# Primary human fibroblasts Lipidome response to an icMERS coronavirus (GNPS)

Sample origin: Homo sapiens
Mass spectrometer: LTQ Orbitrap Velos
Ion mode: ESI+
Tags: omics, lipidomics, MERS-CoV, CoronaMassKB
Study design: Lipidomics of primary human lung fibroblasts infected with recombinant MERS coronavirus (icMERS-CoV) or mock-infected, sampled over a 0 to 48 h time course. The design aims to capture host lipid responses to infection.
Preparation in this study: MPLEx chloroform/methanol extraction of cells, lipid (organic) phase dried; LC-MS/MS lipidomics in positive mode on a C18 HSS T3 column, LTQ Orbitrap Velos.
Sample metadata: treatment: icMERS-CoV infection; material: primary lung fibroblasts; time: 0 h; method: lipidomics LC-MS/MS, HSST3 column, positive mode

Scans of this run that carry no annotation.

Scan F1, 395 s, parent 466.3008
dominant [over 70%]: 381.174, 408.299, 448.356
major [30 to 70%]: 257.217, 419.330, 449.333
minor [10 to 30%]: 210.185, 227.233, 240.214, 406.340, 407.284, 420.307, 421.296, 431.332, 434.428, 447.330, 457.197
trace [up to 10%]: 238.145, 257.898, 292.243, 377.467, 378.339, 389.328, 390.323, 392.309, 403.196, 422.377, 430.316

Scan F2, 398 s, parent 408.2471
dominant [over 70%]: 292.253
minor [10 to 30%]: 308.248, 332.290, 360.255
trace [up to 10%]: 361.246, 390.293, 391.285

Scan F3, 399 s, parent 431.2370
dominant [over 70%]: 98.984
major [30 to 70%]: 384.220
minor [10 to 30%]: 208.952, 274.098, 342.151, 361.027
trace [up to 10%]: 111.044, 119.048, 187.095, 210.950, 341.145, 343.014, 371.208, 385.229, 413.072, 413.225

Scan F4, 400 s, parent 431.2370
dominant [over 70%]: 320.914, 413.222
major [30 to 70%]: 318.864, 414.229
minor [10 to 30%]: 330.179, 342.166, 343.025, 371.263, 373.255, 384.290, 385.331, 399.193
trace [up to 10%]: 155.036, 169.098, 195.159, 208.960, 213.163, 216.171, 311.368, 315.234, 341.158, 357.201, 368.274, 372.342, 386.384, 387.264, 395.387, 396.293

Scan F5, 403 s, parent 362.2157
dominant [over 70%]: 292.201
major [30 to 70%]: 278.063, 344.232
minor [10 to 30%]: 209.128, 278.185, 279.046, 279.170, 288.170, 320.196
trace [up to 10%]: 288.047, 293.185

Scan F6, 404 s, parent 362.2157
dominant [over 70%]: 345.156
major [30 to 70%]: 344.252, 362.211
minor [10 to 30%]: 96.994, 99.015, 112.987, 123.075, 157.028, 279.087
trace [up to 10%]: 101.031, 111.055, 115.014, 169.072, 232.189, 292.227, 320.125, 327.130, 330.161, 343.165

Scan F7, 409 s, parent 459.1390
dominant [over 70%]: 250.082
minor [10 to 30%]: 173.057, 373.148, 416.130, 441.282
trace [up to 10%]: 134.990, 207.049, 275.199, 277.138, 287.145, 321.163, 382.174, 427.246, 440.300, 442.173

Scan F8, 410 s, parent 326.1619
dominant [over 70%]: 243.045, 308.186
major [30 to 70%]: 294.131, 309.161
minor [10 to 30%]: 206.990, 266.242, 267.197, 268.201, 281.206, 284.297, 290.199, 291.195, 293.299
trace [up to 10%]: 140.165, 154.187, 172.174, 182.081, 212.138, 225.074, 228.113, 250.234, 252.170, 254.251, 263.197, 270.174, 280.277, 298.247, 307.252

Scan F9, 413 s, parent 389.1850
dominant [over 70%]: 105.032, 333.225
major [30 to 70%]: 106.039, 282.069, 283.070, 371.240
minor [10 to 30%]: 107.075, 126.991, 264.103, 265.092, 267.157
trace [up to 10%]: 109.008, 119.019, 128.086, 129.025, 144.877, 235.074, 263.068, 266.097, 271.174, 281.146, 329.247, 331.257, 353.324, 357.235, 370.246, 372.306

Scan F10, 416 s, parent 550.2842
dominant [over 70%]: 287.141, 473.270
minor [10 to 30%]: 533.296
trace [up to 10%]: 287.875, 487.309, 515.328, 532.505

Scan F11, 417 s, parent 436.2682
dominant [over 70%]: 277.176, 367.244
minor [10 to 30%]: 209.116, 210.120, 323.217
trace [up to 10%]: 135.080, 210.159, 227.082, 228.085, 247.166, 291.192, 292.201, 335.218, 359.254, 378.318

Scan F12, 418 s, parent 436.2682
dominant [over 70%]: 420.278
minor [10 to 30%]: 367.272, 419.458
trace [up to 10%]: 209.111, 210.119, 378.226

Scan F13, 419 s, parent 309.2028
dominant [over 70%]: 291.189
major [30 to 70%]: 277.167
minor [10 to 30%]: 239.134, 251.151, 263.235, 273.182
trace [up to 10%]: 123.051, 152.975, 207.139, 221.205, 227.246, 233.090, 245.135, 249.195, 253.140, 267.261, 281.209, 290.200, 292.289

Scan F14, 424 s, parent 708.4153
dominant [over 70%]: 673.440, 691.394
major [30 to 70%]: 601.402, 619.395
minor [10 to 30%]: 529.309, 547.349
trace [up to 10%]: 445.325, 487.333, 631.409

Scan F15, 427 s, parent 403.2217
dominant [over 70%]: 331.154
major [30 to 70%]: 201.105, 202.091, 203.089, 330.141, 385.230
minor [10 to 30%]: 313.237, 329.184
trace [up to 10%]: 129.017, 130.121, 183.235, 312.239, 367.240

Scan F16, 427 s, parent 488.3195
dominant [over 70%]: 327.240, 401.230, 470.255, 471.233
major [30 to 70%]: 453.323
minor [10 to 30%]: 311.368, 386.330, 388.303, 402.111, 428.324, 452.408, 456.257, 479.249
trace [up to 10%]: 193.094, 329.165, 336.662, 362.346, 372.272, 376.403, 377.180, 387.202, 400.175, 410.676, 411.336, 413.792, 430.200, 439.243, 463.862

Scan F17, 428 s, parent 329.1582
dominant [over 70%]: 201.095
major [30 to 70%]: 311.144
minor [10 to 30%]: 252.960
trace [up to 10%]: 129.036, 251.068

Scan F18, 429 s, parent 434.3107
dominant [over 70%]: 376.271
minor [10 to 30%]: 292.184, 389.227, 392.201, 416.282, 417.222
trace [up to 10%]: 319.367, 402.314, 403.213

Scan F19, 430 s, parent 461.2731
dominant [over 70%]: 173.096, 250.089
major [30 to 70%]: 252.083
minor [10 to 30%]: 135.080, 174.099, 207.082, 251.091
trace [up to 10%]: 102.127, 106.876, 125.013, 136.084, 167.025, 178.046, 209.078, 267.264, 290.857, 329.151, 401.213, 418.128, 418.238, 433.089

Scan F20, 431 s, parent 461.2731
dominant [over 70%]: 443.300
major [30 to 70%]: 173.159, 250.070, 252.172, 401.252, 442.394, 444.356
minor [10 to 30%]: 174.193, 251.145, 359.132, 375.211, 388.363, 402.366, 403.322, 416.301, 417.298, 418.248, 429.338
trace [up to 10%]: 135.102, 329.265, 374.299, 376.263, 384.251, 387.265, 399.027, 400.343, 415.317, 425.423

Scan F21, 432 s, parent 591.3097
dominant [over 70%]: 559.445, 573.465
major [30 to 70%]: 574.452
minor [10 to 30%]: 216.199, 349.384, 365.294, 376.330, 407.334, 486.337, 491.329, 503.448, 515.438, 527.485, 531.353, 533.249, 555.494, 572.860
trace [up to 10%]: 167.128, 355.220, 403.187, 429.147, 447.282, 477.330, 487.419, 517.442, 519.202, 547.312, 556.479

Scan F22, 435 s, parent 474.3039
dominant [over 70%]: 401.192
major [30 to 70%]: 362.306, 387.224, 414.314, 439.344, 456.348, 457.258
minor [10 to 30%]: 287.195, 288.186, 430.273, 442.394
trace [up to 10%]: 101.077, 140.085, 228.229, 255.172, 267.208, 335.356, 342.309, 385.266, 386.209, 399.391, 411.276, 413.373, 415.368, 416.301, 423.332, 455.343, 466.093

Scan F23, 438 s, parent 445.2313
dominant [over 70%]: 429.120
minor [10 to 30%]: 427.300, 428.476
trace [up to 10%]: 341.078, 377.369, 401.331, 413.238, 426.494

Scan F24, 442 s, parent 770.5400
dominant [over 70%]: 753.507
minor [10 to 30%]: 395.365, 735.533, 752.396
trace [up to 10%]: 171.082, 295.351, 366.043, 383.291, 450.283, 470.034, 479.223, 579.745, 599.634, 627.420, 630.511, 637.693, 669.338, 686.236, 690.584, 709.635, 710.510, 712.399, 717.733, 718.538, 720.620, 721.592, 727.427, 762.022

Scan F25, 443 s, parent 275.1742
dominant [over 70%]: 219.118
major [30 to 70%]: 257.162
minor [10 to 30%]: 247.148
trace [up to 10%]: 149.099, 215.169, 217.080, 218.146, 229.183, 233.158, 239.208, 243.229, 258.097

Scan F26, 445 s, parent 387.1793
dominant [over 70%]: 105.111
major [30 to 70%]: 187.112, 241.173, 281.148
minor [10 to 30%]: 127.057, 201.149, 263.145, 265.172
trace [up to 10%]: 119.058, 145.053, 233.114, 245.108, 369.240

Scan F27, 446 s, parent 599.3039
dominant [over 70%]: 582.435
major [30 to 70%]: 581.453
minor [10 to 30%]: 224.193, 316.237, 539.155, 567.251
trace [up to 10%]: 171.040, 199.142, 410.953, 541.404, 590.967

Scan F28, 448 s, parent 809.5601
dominant [over 70%]: 434.251
major [30 to 70%]: 376.311, 624.498, 774.396, 777.517, 791.530
minor [10 to 30%]: 416.131, 422.001, 433.203, 550.508, 606.623, 688.335, 728.671, 746.654, 749.392, 766.229, 773.456, 792.632, 793.244
trace [up to 10%]: 311.112, 411.934, 463.277, 543.214, 657.414, 711.539, 742.553, 750.434, 779.599

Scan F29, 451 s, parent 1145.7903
dominant [over 70%]: 1121.816
major [30 to 70%]: 857.584, 1128.631
minor [10 to 30%]: 760.302, 796.056, 877.778, 902.542, 1102.560
trace [up to 10%]: 321.157, 812.068, 908.044, 977.435

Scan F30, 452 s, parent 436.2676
dominant [over 70%]: 227.082
major [30 to 70%]: 377.261
minor [10 to 30%]: 135.080
trace [up to 10%]: 207.083
